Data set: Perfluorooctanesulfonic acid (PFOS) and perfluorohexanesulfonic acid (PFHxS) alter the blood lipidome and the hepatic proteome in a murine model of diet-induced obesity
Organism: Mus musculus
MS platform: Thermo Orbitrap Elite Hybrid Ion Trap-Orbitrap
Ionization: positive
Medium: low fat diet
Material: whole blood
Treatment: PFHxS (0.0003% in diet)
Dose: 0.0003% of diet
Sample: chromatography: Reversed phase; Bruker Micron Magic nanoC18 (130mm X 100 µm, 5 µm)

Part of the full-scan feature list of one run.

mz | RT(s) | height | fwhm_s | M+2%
629.315 | 1331 | 9.1e2 | 9 | -
506.104 | 1331 | 8.8e2 | 31 | -
459.280 | 1331 | 7.6e2 | 18 | -
669.174 | 1331 | 6.9e2 | 34 | -
391.285 | 1331 | 5.1e2 | 32 | -
355.085 | 1334 | 3.6e3 | 27 | -
677.396 | 1334 | 1.0e3 | 22 | -
668.177 | 1334 | 9.8e2 | 42 | -
525.289 | 1334 | 8.8e2 | 22 | -
612.360 | 1334 | 7.0e2 | 15 | -
653.124 | 1334 | 6.0e2 | 22 | -
616.140 | 1334 | 5.9e2 | 26 | -
613.182 | 1335 | 9.8e2 | 50 | -
741.195 | 1335 | 7.6e2 | 122 | -
446.242 | 1335 | 6.1e2 | 10 | -
630.860 | 1335 | 5.2e2 | 9 | -
847.451 | 1337 | 1.2e3 | 30 | -
580.106 | 1337 | 1.1e3 | 31 | -
457.233 | 1337 | 7.3e2 | 12 | -
556.308 | 1337 | 6.8e2 | 20 | -
490.055 | 1337 | 6.5e2 | 34 | -
437.236 | 1337 | 5.8e2 | 23 | -
842.496 | 1340 | 1.9e3 | 22 | -
501.793 | 1340 | 6.4e2 | 26 | -
357.083 | 1340 | 5.5e2 | 23 | -
826.472 | 1341 | 6.6e2 | 35 | -
600.836 | 1341 | 5.4e2 | 15 | -
595.154 | 1343 | 1.5e3 | 68 | -
644.360 | 1343 | 7.2e2 | 53 | -
435.251 | 1343 | 6.2e2 | 20 | -
432.885 | 1344 | 1.5e3 | 7 | -
431.093 | 1344 | 5.7e2 | 34 | -
759.222 | 1346 | 6.9e2 | 36 | -
430.888 | 1353 | 2.2e3 | 7 | -
452.871 | 1353 | 9.0e2 | 9 | -
434.882 | 1353 | 8.2e2 | 26 | -
428.891 | 1353 | 8.2e2 | 20 | -
622.364 | 1353 | 5.3e2 | 11 | -
543.301 | 1356 | 7.5e3 | 12 | -
609.309 | 1356 | 6.4e3 | 10 | 6
